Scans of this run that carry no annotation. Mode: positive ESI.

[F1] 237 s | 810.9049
'80.0380','8'
'155.0864','7'
'173.0926','100'
'174.0943','15'
'264.1400','8'
'286.1760','18'
'287.2017','9'
'357.1672','10'
'400.2045','8'
'485.2312','8'
'541.2909','8'
'542.2347','8'
'576.2493','8'
'660.1893','10'
'680.8502','8'
'747.5555','8'
'808.3438','9'
'810.9088','12'

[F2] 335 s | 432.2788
'111.1231','60'
'127.9988','52'
'129.0693','64'
'157.1054','71'
'207.1319','55'
'221.1301','66'
'230.1231','69'
'230.2528','63'
'232.9239','57'
'268.0665','50'
'274.1938','58'
'283.0092','51'
'291.0309','54'
'315.0942','54'
'321.1819','50'
'329.2655','59'
'331.2198','55'
'432.2805','100'

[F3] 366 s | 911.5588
'198.1234','7'
'228.8528','7'
'279.0974','7'
'342.6774','10'
'362.6886','8'
'373.1118','8'
'385.1690','7'
'431.5133','7'
'437.1937','100'
'437.2525','12'
'438.1959','39'
'439.2054','10'
'441.2090','7'
'455.1718','7'
'502.9287','7'
'558.9736','7'
'838.0751','7'
'844.9891','7'

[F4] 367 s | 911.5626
'203.0304','6'
'237.0168','8'
'290.2862','6'
'303.1498','5'
'377.3061','5'
'379.9595','6'
'410.7717','7'
'437.0772','5'
'437.1932','100'
'438.1957','51'
'439.1882','10'
'443.2620','5'
'459.3507','6'
'463.9635','6'
'611.0754','5'
'706.8214','5'
'791.4177','5'
'795.0063','7'

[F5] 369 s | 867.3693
'142.9514','9'
'153.0929','10'
'181.8012','10'
'184.0811','9'
'235.1719','11'
'329.2159','12'
'347.3225','8'
'351.2009','8'
'428.1178','10'
'437.1938','23'
'453.1640','100'
'454.1671','36'
'454.2312','11'
'455.1620','30'
'640.1345','15'
'680.7269','9'
'732.4861','12'
'805.3018','9'

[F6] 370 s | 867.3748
'178.7901','8'
'213.1138','7'
'309.8553','7'
'319.8938','7'
'353.1961','8'
'397.6825','7'
'437.1993','20'
'447.8641','8'
'448.8869','9'
'453.1655','100'
'453.2391','12'
'454.1692','31'
'455.1675','15'
'522.9480','8'
'590.6294','9'
'607.8990','8'
'684.3610','7'
'767.0403','8'

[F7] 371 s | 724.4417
'121.0473','7'
'249.0354','6'
'263.1549','7'
'282.8685','9'
'292.2719','7'
'297.9965','7'
'324.2919','10'
'371.1863','6'
'410.1780','7'
'437.1902','100'
'438.1931','16'
'439.2059','11'
'440.2061','8'
'453.1630','9'
'456.1591','8'
'507.1532','7'
'537.2857','6'
'603.0309','8'

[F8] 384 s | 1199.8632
'292.0934','9'
'333.1219','11'
'378.2053','10'
'415.2803','91'
'416.2860','29'
'417.2975','11'
'433.2964','22'
'474.3083','11'
'660.6843','12'
'679.1754','11'
'757.3152','13'
'807.5698','100'
'808.5721','47'
'808.8339','12'
'809.5876','27'
'930.8994','11'
'974.3719','11'
'1118.7925','13'

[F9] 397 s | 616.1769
'86.1026','12'
'97.0684','14'
'97.1036','14'
'168.0663','12'
'254.2261','13'
'275.0768','14'
'282.2812','12'
'297.0439','12'
'313.0653','11'
'323.1659','10'
'351.1742','12'
'353.2642','19'
'375.2077','10'
'552.1372','10'
'557.1623','21'
'558.1611','21'
'614.1749','19'
'616.1759','100'

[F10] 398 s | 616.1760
'164.0907','12'
'196.9248','13'
'277.0687','12'
'286.9884','16'
'302.0499','14'
'316.1365','13'
'317.2862','12'
'321.0791','12'
'393.2593','12'
'428.2490','13'
'437.1994','14'
'441.2674','14'
'443.0941','12'
'515.3258','14'
'539.1426','12'
'555.1522','13'
'557.1626','40'
'616.1734','100'

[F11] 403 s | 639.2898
'155.0089','14'
'184.0749','12'
'191.1465','13'
'207.1298','11'
'235.1722','14'
'263.2788','12'
'313.2719','100'
'314.2781','20'
'357.1494','13'
'400.2923','11'
'424.8137','11'
'458.2441','12'
'460.2532','11'
'483.3570','11'
'495.3444','11'
'518.3098','14'
'526.9848','12'
'542.2409','12'

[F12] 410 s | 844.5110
'104.1088','27'
'184.0738','6'
'211.1656','6'
'233.1751','5'
'315.0561','5'
'437.2930','4'
'459.2447','17'
'460.2570','6'
'461.3433','5'
'497.3232','5'
'502.3585','6'
'518.3217','100'
'519.3281','28'
'520.3361','6'
'521.3588','4'
'521.9127','4'
'534.2878','5'
'694.1470','4'

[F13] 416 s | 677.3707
'95.0462','13'
'104.1048','12'
'147.0779','14'
'170.8636','13'
'206.0607','13'
'268.0636','13'
'289.2097','13'
'291.0482','13'
'309.1315','12'
'335.1570','15'
'376.2404','13'
'383.2050','13'
'437.1928','14'
'460.2834','18'
'487.2712','14'
'616.1587','15'
'616.2448','12'
'677.3707','100'

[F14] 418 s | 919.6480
'104.1072','9'
'339.2852','6'
'438.2957','8'
'439.3028','5'
'460.2763','6'
'462.3003','6'
'480.3076','9'
'481.3066','3'
'482.2580','11'
'482.3599','100'
'483.2626','7'
'483.3618','26'
'484.3609','6'
'504.3513','4'

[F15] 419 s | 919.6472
'104.1078','11'
'438.2962','9'
'460.2790','4'
'461.2840','3'
'462.2956','4'
'480.3436','100'
'481.3460','29'
'482.2609','12'
'482.3588','75'
'483.2635','3'
'483.3639','16'
'484.3683','5'
'504.3367','4'

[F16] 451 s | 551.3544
'93.8871','12'
'95.0851','12'
'97.1057','11'
'125.1366','10'
'127.0473','11'
'150.9777','11'
'155.0107','14'
'185.0764','15'
'189.0934','11'
'200.1037','13'
'208.0718','11'
'275.2109','12'
'277.2158','12'
'301.1385','13'
'321.2075','12'
'380.3158','11'
'545.2698','12'
'551.3517','100'

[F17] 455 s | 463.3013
'133.0655','17'
'164.9330','14'
'180.9041','12'
'185.1080','13'
'200.1035','14'
'203.0980','15'
'223.0559','13'
'237.1357','18'
'242.1453','15'
'259.0633','13'
'319.8334','13'
'344.2133','12'
'345.2357','23'
'367.2910','14'
'377.1876','12'
'391.1529','14'
'429.2571','14'
'463.3015','100'

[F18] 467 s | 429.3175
'86.1027','5'
'109.0668','5'
'111.0416','6'
'133.1016','6'
'142.9490','5'
'153.0191','5'
'159.1279','6'
'165.0879','10'
'167.1015','4'
'223.0978','5'
'229.2169','5'
'294.2109','4'
'324.3300','10'
'324.3682','5'
'327.0804','6'
'385.3097','5'
'398.2779','5'
'429.3165','100'

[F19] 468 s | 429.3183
'84.0529','6'
'86.1008','7'
'95.0870','6'
'106.0733','6'
'124.9410','5'
'132.0997','6'
'137.0853','5'
'150.0412','7'
'150.1946','6'
'153.0879','6'
'261.0735','6'
'265.1071','6'
'284.2504','5'
'324.3253','14'
'325.3375','7'
'326.3257','8'
'340.1908','6'
'429.3179','100'

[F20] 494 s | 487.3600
'111.0814','16'
'117.0723','13'
'131.0713','14'
'153.0805','13'
'181.0962','12'
'190.1361','17'
'218.1139','12'
'228.9850','12'
'231.1046','14'
'240.1821','13'
'263.0202','17'
'285.1774','12'
'313.1675','13'
'330.1539','15'
'401.2744','12'
'445.2683','12'
'485.3820','13'
'487.3550','100'

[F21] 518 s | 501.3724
'124.0983','13'
'135.0821','14'
'172.0848','11'
'179.0671','11'
'209.0826','15'
'215.0981','12'
'225.0768','11'
'230.1119','10'
'234.1246','11'
'241.0724','15'
'271.1617','10'
'305.2441','10'
'319.1520','12'
'363.3369','11'
'393.0787','12'
'442.2960','11'
'463.3132','11'
'501.3763','100'

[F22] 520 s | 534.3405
'101.0430','13'
'124.9345','13'
'136.0761','17'
'175.0703','13'
'189.0006','12'
'222.1104','13'
'251.0482','14'
'263.2013','17'
'324.2647','25'
'335.2961','13'
'337.2061','12'
'346.7895','15'
'363.1750','24'
'419.2272','23'
'422.2172','36'
'497.2883','13'
'499.4006','13'
'534.3412','100'

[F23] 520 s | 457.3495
'62.9772','7'
'81.0694','7'
'102.0586','8'
'115.0467','8'
'123.0553','7'
'146.1108','8'
'188.0073','8'
'197.0815','8'
'209.0797','7'
'216.1840','7'
'231.0930','9'
'283.2612','8'
'315.2291','7'
'399.3503','7'
'411.2516','7'
'437.6928','8'
'455.3315','7'
'457.3494','100'

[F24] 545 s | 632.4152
'117.0661','15'
'127.1506','15'
'166.1345','14'
'251.0925','35'
'252.1026','14'
'281.1042','15'
'293.1725','15'
'351.3318','15'
'363.2916','14'
'364.1712','15'
'389.1556','17'
'520.2870','26'
'527.2086','15'
'572.3900','23'
'573.3937','25'
'629.4059','17'
'630.4072','31'
'632.4114','100'

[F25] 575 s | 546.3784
'95.0870','13'
'137.0598','21'
'165.0515','12'
'183.0671','28'
'185.0812','38'
'187.1468','14'
'190.1500','12'
'209.0807','21'
'345.1218','12'
'360.1783','12'
'377.1966','28'
'378.1899','13'
'434.2584','31'
'437.2110','19'
'543.4184','19'
'544.3630','42'
'544.4240','17'
'546.3741','100'

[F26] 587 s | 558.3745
'119.0898','22'
'151.0753','27'
'181.1219','64'
'197.0779','33'
'208.1308','40'
'216.0987','23'
'236.1283','78'
'254.1396','30'
'272.1293','45'
'277.1217','24'
'303.1520','30'
'334.1231','44'
'388.2610','26'
'446.2464','65'
'447.2633','23'
'448.2675','78'
'500.3682','32'
'558.3765','100'

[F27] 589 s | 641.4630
'124.0894','25'
'205.1205','16'
'216.1355','18'
'232.1365','17'
'233.1310','19'
'234.1520','23'
'235.1337','20'
'247.8239','17'
'262.1406','23'
'280.1523','100'
'281.1552','36'
'298.1647','67'
'299.1702','15'
'410.2856','15'
'468.2982','19'
'477.3193','55'
'478.3242','16'
'639.4323','36'

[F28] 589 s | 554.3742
'95.0929','10'
'166.0868','8'
'191.1217','11'
'197.0794','10'
'218.1179','10'
'234.1104','16'
'235.1185','9'
'236.1278','19'
'237.1293','17'
'252.1231','14'
'254.1375','100'
'255.1414','16'
'272.1469','11'
'366.2644','8'
'498.3570','8'
'551.6351','18'
'552.6367','8'
'554.3712','10'

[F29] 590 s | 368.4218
'84.0876','12'
'113.0997','12'
'117.0788','17'
'121.0983','13'
'126.0992','11'
'183.0631','11'
'183.1841','10'
'203.0927','11'
'231.2136','12'
'268.2560','13'
'280.1813','12'
'284.2990','12'
'293.2980','12'
'305.2404','12'
'313.1925','11'
'324.3278','23'
'325.2102','14'
'368.4256','100'

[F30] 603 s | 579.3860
'110.1113','15'
'178.0971','14'
'207.0520','13'
'207.0977','13'
'210.1498','14'
'211.0891','13'
'240.1420','15'
'254.2824','20'
'283.3206','14'
'309.1769','13'
'329.1720','13'
'350.1543','14'
'427.4182','13'
'465.2460','13'
'468.2585','16'
'577.3715','33'
'577.6387','14'
'579.3851','100'

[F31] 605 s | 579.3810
'100.0300','17'
'155.1429','15'
'160.1369','17'
'254.2828','22'
'282.2836','15'
'295.1891','15'
'299.2123','17'
'325.3486','15'
'409.2604','15'
'448.0985','16'
'505.3282','15'
'528.3152','16'
'528.4706','16'
'531.4053','15'
'564.3138','14'
'577.3075','16'
'577.3688','27'
'579.3873','100'

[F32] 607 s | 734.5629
'132.9921','10'
'133.0860','10'
'183.9324','9'
'184.0492','9'
'184.0731','100'
'185.0739','15'
'198.0783','10'
'314.2798','12'
'343.2339','12'
'345.1617','11'
'378.3020','11'
'401.2580','16'
'413.3532','13'
'415.2671','10'
'509.3365','10'
'544.6378','10'
'732.8289','10'
'734.5527','15'

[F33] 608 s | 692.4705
'164.9245','17'
'211.0603','30'
'284.1447','31'
'331.1373','20'
'353.1966','17'
'370.7358','17'
'386.2115','22'
'408.1850','19'
'464.2715','17'
'610.4632','21'
'611.4566','24'
'613.4800','19'
'632.4420','51'
'689.4477','25'
'689.5142','67'
'690.4633','26'
'690.5107','57'
'692.4675','100'

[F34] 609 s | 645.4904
'101.0628','16'
'164.1212','13'
'173.8150','15'
'185.1558','16'
'208.9125','14'
'235.1319','16'
'245.1458','12'
'253.1434','15'
'255.2319','13'
'297.1605','16'
'351.8750','12'
'437.1803','16'
'515.4474','13'
'614.8244','13'
'627.3928','12'
'642.3332','12'
'643.3781','13'
'645.4930','100'

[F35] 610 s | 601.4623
'105.0379','7'
'131.0076','8'
'153.0559','7'
'167.0886','7'
'177.1328','14'
'203.1322','7'
'205.1130','8'
'208.1089','8'
'221.1955','8'
'256.1633','9'
'275.1331','8'
'277.1481','8'
'298.2032','7'
'366.7885','7'
'431.3604','8'
'559.3126','7'
'599.4598','12'
'601.4583','100'

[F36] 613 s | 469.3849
'119.0851','5'
'141.0914','6'
'147.1187','6'
'169.1010','6'
'172.1186','5'
'172.1859','5'
'174.1320','5'
'211.0899','5'
'212.1628','5'
'212.9917','5'
'218.1164','6'
'233.1514','5'
'254.0134','8'
'296.1466','5'
'321.3206','5'
'407.4212','6'
'426.1938','5'
'469.3815','100'

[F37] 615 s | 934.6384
'415.1745','48'
'471.2372','89'
'527.2970','77'
'528.3016','32'
'529.3008','34'
'581.2353','59'
'582.2418','49'
'584.3676','32'
'637.2964','63'
'638.3022','64'
'675.3537','37'
'693.3620','100'
'694.3677','34'
'731.4209','50'
'749.4244','40'
'750.4325','34'
'805.4927','31'
'934.6337','42'

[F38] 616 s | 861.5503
'415.1737','100'
'416.1808','18'
'471.2365','53'
'472.2446','15'
'527.2991','49'
'528.3032','13'
'563.2259','14'
'581.2418','24'
'582.2449','14'
'619.2817','9'
'620.2977','10'
'637.2912','15'
'638.2971','13'
'675.3527','10'
'676.3482','10'
'731.4139','21'
'750.4280','10'
'861.5562','17'

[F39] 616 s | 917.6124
'415.1721','100'
'416.1755','16'
'471.2317','55'
'472.2412','25'
'527.2996','88'
'527.3631','15'
'528.3029','37'
'529.3080','19'
'563.2184','15'
'581.2375','37'
'637.2997','40'
'638.2937','19'
'675.3458','36'
'676.3627','22'
'693.3622','19'
'694.3627','31'
'731.4111','46'
'732.4218','37'

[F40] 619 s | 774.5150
'97.1020','16'
'184.0734','30'
'266.2709','15'
'279.0185','17'
'288.1670','16'
'294.1025','16'
'295.1191','23'
'307.1715','18'
'354.1394','16'
'381.1467','16'
'425.3688','16'
'593.3690','15'
'633.5721','21'
'652.4357','15'
'714.4947','27'
'715.4891','16'
'772.4974','26'
'774.5129','100'

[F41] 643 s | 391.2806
'124.0891','55'
'125.0030','37'
'133.8899','39'
'134.0981','100'
'149.0209','29'
'158.0662','32'
'161.1349','42'
'184.8826','33'
'185.1367','33'
'190.0564','31'
'195.0656','30'
'239.0895','35'
'303.1630','30'
'335.2150','36'
'346.1595','30'
'389.2492','45'
'389.2939','45'
'389.3495','37'

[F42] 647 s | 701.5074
'87.0442','16'
'99.1041','16'
'150.0632','21'
'177.1119','17'
'184.0730','14'
'189.1153','16'
'206.1437','29'
'248.9014','17'
'264.1727','14'
'307.1813','15'
'344.7747','14'
'439.3324','15'
'452.2717','15'
'459.3975','15'
'487.3070','16'
'498.5432','16'
'590.3840','17'
'701.5084','100'

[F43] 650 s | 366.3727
'63.9177','51'
'111.0753','100'
'114.0871','37'
'139.1179','42'
'143.0062','45'
'163.1553','49'
'169.0603','71'
'190.0433','46'
'202.0997','83'
'231.0899','93'
'269.1849','54'
'283.0938','49'
'303.1604','48'
'310.1746','46'
'324.3256','61'
'331.3439','46'
'348.3683','46'
'364.3340','51'

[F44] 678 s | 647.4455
'193.0462','43'
'229.0706','15'
'230.0778','16'
'245.1199','16'
'264.2621','15'
'304.1522','22'
'318.2068','19'
'365.2021','15'
'531.3404','15'
'535.3170','18'
'570.4290','15'
'587.4246','30'
'589.4312','19'
'615.4581','21'
'630.4799','27'
'631.6062','15'
'645.4844','28'
'647.4453','100'

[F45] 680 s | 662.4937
'163.1069','11'
'209.1140','11'
'220.1563','11'
'224.9842','13'
'226.9493','12'
'247.2015','11'
'284.9496','11'
'353.1707','11'
'374.1734','11'
'420.3353','12'
'443.3792','13'
'462.5430','15'
'463.3086','12'
'467.2190','11'
'469.2536','12'
'550.3763','23'
'601.4564','14'
'662.4940','100'

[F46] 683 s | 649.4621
'164.2026','11'
'181.1367','11'
'211.0573','10'
'240.8664','12'
'264.2700','38'
'282.2910','14'
'290.1400','12'
'319.2470','12'
'321.1750','11'
'365.1911','13'
'407.2131','10'
'423.1851','16'
'451.8864','10'
'535.3192','12'
'537.3347','26'
'630.6044','10'
'647.4453','57'
'649.4631','100'

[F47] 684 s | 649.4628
'245.1084','11'
'247.2792','8'
'264.2674','16'
'265.2686','12'
'266.2797','8'
'395.3906','9'
'473.9667','10'
'477.3200','8'
'483.1624','8'
'496.8971','8'
'537.3369','15'
'589.4376','12'
'630.6032','9'
'647.3233','9'
'647.4443','25'
'647.5178','12'
'647.5833','11'
'649.4608','100'

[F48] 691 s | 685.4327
'50.0654','16'
'92.8669','19'
'115.1102','16'
'158.9695','17'
'159.1174','17'
'187.0836','18'
'227.0246','18'
'249.0512','15'
'254.1433','18'
'269.1480','15'
'301.2103','19'
'327.1514','16'
'427.1669','15'
'443.2689','16'
'594.2961','17'
'625.5408','15'
'683.6270','24'
'685.4321','100'

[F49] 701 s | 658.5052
'123.9419','8'
'153.0719','8'
'174.0551','7'
'183.0724','7'
'187.0638','7'
'189.1932','7'
'225.0772','18'
'243.0888','11'
'258.8289','7'
'283.2696','7'
'432.2423','7'
'434.2588','7'
'545.3561','8'
'546.3760','14'
'616.0430','8'
'656.4930','54'
'656.5881','8'
'658.5034','100'

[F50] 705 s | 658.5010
'96.9276','5'
'127.0921','5'
'130.1105','4'
'133.0771','5'
'150.0850','4'
'185.1181','4'
'197.0784','5'
'225.0740','11'
'245.1451','4'
'362.0454','5'
'434.2510','5'
'538.0757','4'
'546.3781','22'
'547.3782','8'
'600.9163','4'
'601.5304','7'
'656.4822','11'
'658.5037','100'

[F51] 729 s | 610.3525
'154.0644','29'
'172.0781','45'
'199.0903','14'
'271.0927','19'
'282.3150','62'
'283.3179','21'
'329.1587','20'
'336.2690','27'
'337.1699','14'
'337.2676','23'
'347.0916','18'
'435.3333','14'
'520.5834','30'
'521.5760','14'
'607.5242','18'
'608.4201','100'
'608.6877','15'
'610.3497','44'

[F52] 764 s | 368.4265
'123.0489','11'
'135.0023','14'
'151.1496','14'
'172.0825','11'
'183.1011','11'
'184.8888','19'
'187.1146','16'
'189.1048','11'
'213.1189','24'
'313.1417','11'
'313.1791','12'
'324.3260','30'
'324.3690','12'
'325.2054','12'
'349.3267','11'
'352.2083','13'
'366.2114','11'
'368.4284','100'

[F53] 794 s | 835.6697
'135.0038','17'
'146.9834','24'
'216.9326','20'
'226.9529','85'
'232.9101','15'
'253.0781','16'
'281.2479','18'
'294.9402','19'
'430.9089','17'
'651.5299','21'
'652.5986','28'
'653.6145','20'
'775.5368','16'
'776.5947','45'
'777.6029','34'
'778.5959','20'
'833.6319','19'
'835.6657','100'

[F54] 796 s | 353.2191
'107.0585','14'
'107.0852','8'
'122.0738','11'
'124.0879','24'
'125.0923','9'
'131.0640','8'
'133.1002','8'
'148.0887','59'
'149.0878','16'
'172.0829','8'
'189.1141','10'
'190.0990','9'
'213.1093','8'
'230.1394','100'
'231.1456','14'
'232.7609','8'
'255.1308','10'
'336.2394','8'

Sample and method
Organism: Mus musculus
MS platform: maXis
Sample: health: healthy; method: extraction ethanol-water (9:1); C18 positive ESI; sex: female; extract: ethanol-water (9:1); genotype: specific pathogen free
Data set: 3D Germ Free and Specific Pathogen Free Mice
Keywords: mouse
